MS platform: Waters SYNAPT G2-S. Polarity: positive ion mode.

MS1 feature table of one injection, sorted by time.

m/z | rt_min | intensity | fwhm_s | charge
282.133 | 1.86 | 2.5e3 | 59 | -
378.080 | 1.86 | 2.4e3 | 29 | -
233.092 | 1.86 | 2.4e3 | 21 | -
149.072 | 1.86 | 2.3e3 | 34 | -
163.039 | 1.94 | 5.2e3 | 29 | -
198.113 | 1.94 | 5.2e3 | 21 | -
180.065 | 1.94 | 5.1e3 | 29 | -
150.055 | 1.94 | 4.7e3 | 33 | -
330.165 | 1.94 | 4.7e3 | 16 | -
257.149 | 1.94 | 4.1e3 | 26 | -
111.044 | 1.94 | 3.9e3 | 29 | -
283.128 | 1.94 | 3.9e3 | 38 | -
179.082 | 1.94 | 3.4e3 | 16 | -
292.118 | 1.94 | 3.0e3 | 21 | -
308.151 | 1.94 | 2.9e3 | 59 | -
109.077 | 1.94 | 2.7e3 | 17 | -
199.095 | 1.94 | 2.5e3 | 29 | -
208.134 | 1.94 | 2.2e3 | 43 | -
291.133 | 1.94 | 1.8e3 | 34 | -
177.103 | 2.00 | 5.2e3 | 34 | -
293.150 | 2.00 | 5.0e3 | 21 | -
324.145 | 2.00 | 4.9e3 | 33 | -
128.071 | 2.00 | 4.7e3 | 21 | -
230.119 | 2.00 | 4.6e3 | 26 | -
160.076 | 2.00 | 4.3e3 | 41 | -
117.058 | 2.00 | 4.3e3 | 42 | -
165.091 | 2.00 | 4.1e3 | 72 | -
265.154 | 2.00 | 4.0e3 | 17 | -
232.097 | 2.00 | 3.7e3 | 42 | -
260.093 | 2.00 | 3.6e3 | 42 | -
422.140 | 2.00 | 3.5e3 | 17 | -
290.102 | 2.00 | 3.1e3 | 47 | -
183.066 | 2.00 | 3.1e3 | 50 | -
294.134 | 2.00 | 3.0e3 | 38 | -
145.064 | 2.00 | 2.8e3 | 47 | -
264.124 | 2.00 | 2.8e3 | 30 | -
215.089 | 2.00 | 2.1e3 | 36 | -
167.071 | 2.06 | 5.2e3 | 42 | -
130.087 | 2.06 | 5.2e3 | 29 | -
194.081 | 2.06 | 4.8e3 | 47 | -
342.154 | 2.06 | 4.6e3 | 33 | -
221.128 | 2.06 | 4.4e3 | 29 | -
250.108 | 2.06 | 3.8e3 | 64 | -
270.133 | 2.06 | 3.8e3 | 29 | -
273.094 | 2.06 | 3.6e3 | 42 | -
301.121 | 2.06 | 3.2e3 | 16 | -
252.123 | 2.06 | 2.8e3 | 38 | -
441.138 | 2.06 | 2.8e3 | 26 | -
396.129 | 2.06 | 2.6e3 | 21 | -
242.139 | 2.06 | 2.2e3 | 34 | -
437.105 | 2.06 | 2.2e3 | 42 | -
246.113 | 2.06 | 2.1e3 | 17 | -
238.144 | 2.06 | 1.7e3 | 34 | -
409.111 | 2.14 | 5.1e3 | 26 | -
207.065 | 2.14 | 4.8e3 | 21 | -
117.071 | 2.14 | 4.7e3 | 30 | -
197.080 | 2.14 | 4.6e3 | 38 | -
427.192 | 2.14 | 4.1e3 | 38 | -
135.081 | 2.14 | 4.0e3 | 30 | -
429.172 | 2.14 | 3.9e3 | 46 | -
183.101 | 2.14 | 3.6e3 | 67 | -
290.196 | 2.14 | 3.3e3 | 33 | -
193.049 | 2.14 | 3.2e3 | 54 | -
168.102 | 2.14 | 2.6e3 | 38 | -
177.091 | 2.14 | 1.9e3 | 63 | -
423.090 | 2.21 | 5.2e3 | 30 | -
276.125 | 2.21 | 4.5e3 | 50 | -
235.059 | 2.21 | 4.2e3 | 29 | -
313.124 | 2.21 | 4.0e3 | 21 | -
205.122 | 2.21 | 3.6e3 | 58 | -
187.110 | 2.21 | 3.3e3 | 67 | -
251.090 | 2.21 | 3.3e3 | 38 | -
161.060 | 2.21 | 2.7e3 | 50 | -
439.121 | 2.21 | 2.1e3 | 42 | -
451.121 | 2.21 | 2.0e3 | 29 | -
266.139 | 2.29 | 4.3e3 | 38 | -
313.162 | 2.35 | 4.8e3 | 34 | -
467.188 | 2.35 | 3.7e3 | 33 | -
355.100 | 2.35 | 3.2e3 | 38 | -
322.132 | 2.35 | 3.1e3 | 45 | -
168.082 | 2.35 | 2.9e3 | 34 | -
268.119 | 2.35 | 2.3e3 | 47 | -
421.111 | 2.35 | 2.3e3 | 43 | -
424.124 | 2.43 | 4.2e3 | 26 | -
139.076 | 2.43 | 3.5e3 | 33 | -
295.152 | 2.43 | 3.3e3 | 21 | -
351.142 | 2.43 | 2.3e3 | 29 | -
179.107 | 2.43 | 2.2e3 | 67 | -
269.099 | 2.43 | 2.1e3 | 17 | -
335.158 | 2.49 | 5.1e3 | 21 | -
323.073 | 2.49 | 4.5e3 | 42 | -
469.204 | 2.49 | 4.0e3 | 33 | -
299.088 | 2.49 | 3.8e3 | 21 | -
207.138 | 2.49 | 3.8e3 | 24 | -
302.103 | 2.49 | 3.3e3 | 45 | -
189.128 | 2.49 | 2.7e3 | 45 | -
275.090 | 2.49 | 1.5e3 | 61 | -
219.101 | 2.55 | 4.9e3 | 29 | -
299.147 | 2.55 | 4.7e3 | 16 | -
135.118 | 2.55 | 4.7e3 | 29 | -
203.070 | 2.55 | 4.6e3 | 43 | -
189.091 | 2.55 | 4.0e3 | 55 | -
261.073 | 2.55 | 3.5e3 | 16 | -
465.137 | 2.55 | 3.3e3 | 38 | -
274.108 | 2.55 | 2.7e3 | 26 | -
174.055 | 2.55 | 2.5e3 | 33 | -
453.172 | 2.55 | 2.4e3 | 24 | -
291.121 | 2.55 | 2.3e3 | 21 | -
153.092 | 2.55 | 1.6e3 | 33 | -
193.122 | 2.63 | 4.4e3 | 46 | -
346.132 | 2.63 | 3.8e3 | 24 | -
471.183 | 2.63 | 3.7e3 | 29 | -
131.052 | 2.63 | 3.6e3 | 38 | -
399.164 | 2.63 | 3.2e3 | 21 | -
371.131 | 2.63 | 3.1e3 | 41 | -
107.086 | 2.63 | 2.9e3 | 67 | -
411.128 | 2.63 | 2.8e3 | 63 | -
373.145 | 2.63 | 2.7e3 | 34 | -
260.130 | 2.63 | 2.1e3 | 29 | -
109.102 | 2.63 | 1.1e3 | 86 | -
105.071 | 2.69 | 5.3e3 | 50 | -
133.065 | 2.69 | 5.2e3 | 17 | -
149.097 | 2.69 | 5.0e3 | 63 | -
137.097 | 2.69 | 3.2e3 | 58 | -
175.075 | 2.69 | 2.7e3 | 42 | -
201.164 | 2.69 | 2.1e3 | 37 | -
161.133 | 2.69 | 2.1e3 | 54 | -
315.126 | 2.77 | 4.9e3 | 13 | -
163.112 | 2.77 | 2.7e3 | 49 | -
175.112 | 2.77 | 2.7e3 | 90 | -
317.155 | 2.77 | 1.9e3 | 34 | -
267.158 | 2.77 | 1.7e3 | 42 | -
131.086 | 2.83 | 3.7e3 | 62 | -
128.063 | 2.83 | 2.6e3 | 67 | -
223.133 | 2.83 | 2.3e3 | 22 | -
203.107 | 2.83 | 2.0e3 | 86 | -
141.070 | 2.83 | 1.9e3 | 37 | -
143.086 | 2.83 | 1.9e3 | 49 | -
133.102 | 2.92 | 4.7e3 | 45 | -
175.149 | 2.92 | 4.1e3 | 25 | -
235.096 | 2.92 | 3.5e3 | 53 | -
233.079 | 2.92 | 1.6e3 | 20 | -
178.087 | 2.92 | 1.5e3 | 25 | -
371.167 | 2.97 | 3.5e3 | 20 | -
111.081 | 2.97 | 2.4e3 | 37 | -
328.116 | 2.97 | 1.1e3 | 25 | -
239.126 | 3.03 | 5.2e3 | 16 | -
159.117 | 3.03 | 5.0e3 | 16 | -
123.081 | 3.03 | 4.8e3 | 20 | -
247.094 | 3.03 | 4.2e3 | 16 | -
450.176 | 3.03 | 3.6e3 | 24 | -
297.130 | 3.03 | 3.4e3 | 16 | -
307.152 | 3.03 | 3.4e3 | 12 | -
463.120 | 3.03 | 3.3e3 | 16 | -
451.158 | 3.03 | 3.1e3 | 24 | -
275.128 | 3.03 | 2.9e3 | 20 | -
255.121 | 3.03 | 2.7e3 | 53 | -
313.107 | 3.03 | 2.5e3 | 17 | -
339.178 | 3.03 | 2.3e3 | 70 | -
521.128 | 3.03 | 1.8e3 | 32 | -
484.185 | 3.03 | 1.7e3 | 20 | -
170.095 | 3.03 | 1.2e3 | 49 | -
291.084 | 3.03 | 9.5e2 | 37 | -
395.133 | 3.12 | 4.9e3 | 29 | -
367.173 | 3.12 | 4.3e3 | 13 | -
297.167 | 3.12 | 4.1e3 | 22 | -
323.145 | 3.12 | 3.7e3 | 12 | -
222.112 | 3.12 | 3.7e3 | 20 | -
311.183 | 3.12 | 3.0e3 | 17 | -
217.123 | 3.12 | 2.5e3 | 49 | -
309.168 | 3.12 | 2.4e3 | 25 | -
465.172 | 3.12 | 2.3e3 | 51 | -
339.141 | 3.12 | 2.1e3 | 37 | -
379.172 | 3.12 | 2.0e3 | 20 | -
245.080 | 3.12 | 1.4e3 | 54 | -
270.075 | 3.12 | 7.3e2 | 20 | -
469.169 | 3.17 | 4.0e3 | 20 | -
173.097 | 3.17 | 3.8e3 | 24 | -
333.097 | 3.17 | 3.3e3 | 25 | -
405.115 | 3.17 | 2.8e3 | 94 | -
332.153 | 3.17 | 2.0e3 | 17 | -
302.100 | 3.17 | 1.7e3 | 25 | -
173.133 | 3.17 | 1.7e3 | 71 | -
431.187 | 3.17 | 1.5e3 | 37 | -
363.177 | 3.17 | 1.4e3 | 22 | -
153.055 | 3.17 | 1.4e3 | 17 | -
195.066 | 3.17 | 1.4e3 | 29 | -
266.138 | 3.17 | 1.2e3 | 44 | -
337.125 | 3.17 | 9.8e2 | 49 | -
253.105 | 3.26 | 4.4e3 | 20 | -
281.135 | 3.26 | 1.6e3 | 32 | -
132.081 | 3.26 | 1.4e3 | 46 | -
231.137 | 3.26 | 1.4e3 | 32 | -
287.146 | 3.31 | 4.8e3 | 29 | -
494.201 | 3.31 | 4.2e3 | 20 | -
241.142 | 3.31 | 3.8e3 | 20 | -
454.210 | 3.31 | 3.6e3 | 24 | -
351.105 | 3.31 | 2.4e3 | 37 | -
357.188 | 3.31 | 1.9e3 | 29 | -
301.106 | 3.31 | 1.6e3 | 42 | -
